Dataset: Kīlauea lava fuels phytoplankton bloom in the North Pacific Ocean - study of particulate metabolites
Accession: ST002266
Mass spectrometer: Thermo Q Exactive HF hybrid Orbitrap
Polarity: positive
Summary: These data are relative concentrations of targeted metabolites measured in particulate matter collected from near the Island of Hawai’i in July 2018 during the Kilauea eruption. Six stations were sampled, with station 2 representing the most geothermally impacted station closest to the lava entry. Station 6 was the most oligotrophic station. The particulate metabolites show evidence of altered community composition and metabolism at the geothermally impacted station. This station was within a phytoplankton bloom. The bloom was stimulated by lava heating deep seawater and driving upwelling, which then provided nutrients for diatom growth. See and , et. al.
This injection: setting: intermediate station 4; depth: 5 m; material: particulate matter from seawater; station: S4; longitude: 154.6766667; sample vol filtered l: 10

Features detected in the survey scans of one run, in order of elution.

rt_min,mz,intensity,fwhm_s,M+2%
6.38,170.1538,6.7e4,2,-
6.39,296.1410,8.3e4,2,-
6.39,111.5222,5.7e4,8,-
6.39,141.9834,5.5e4,6,-
6.41,94.5460,1.5e5,8,-
6.41,111.5218,6.2e4,2,-
6.41,450.2699,4.9e4,3,-
6.42,141.9833,5.5e4,2,-
6.42,111.0205,6.0e5,5,-
6.42,149.0233,2.5e5,12,-
6.42,102.0256,3.7e4,7,-
6.43,156.9906,2.5e5,7,-
6.43,141.9834,6.4e4,1,-
6.44,188.5634,1.8e5,4,-
6.45,496.1808,3.8e4,3,-
6.45,144.0430,9.9e4,327,-
6.46,158.0029,6.8e5,19,-
6.46,317.1496,5.5e4,2,-
6.46,180.5436,3.7e4,11,-
6.46,102.0422,5.4e4,4,-
6.47,623.0074,8.7e4,2,-
6.47,625.0043,5.1e4,3,-
6.47,102.0256,5.1e4,6,-
6.47,99.0141,4.4e4,6,-
6.47,434.2749,3.9e4,3,-
6.48,111.5411,2.9e5,29,-
6.48,94.5464,1.5e5,7,-
6.49,111.0206,5.5e5,1,-
6.49,177.0910,4.1e4,4,-
6.49,173.9594,3.7e4,10,-
6.50,141.9834,6.6e4,4,-
6.50,197.0200,4.3e4,6,-
6.51,218.1571,2.6e5,63,-
6.51,171.1380,4.9e4,3,-
6.51,135.1169,4.9e4,4,-
6.52,440.3121,1.2e5,2,-
6.52,153.1274,6.4e4,4,-
6.52,240.1390,5.0e4,57,-
6.52,111.0206,5.9e5,2,-
6.52,111.5222,6.1e4,9,-
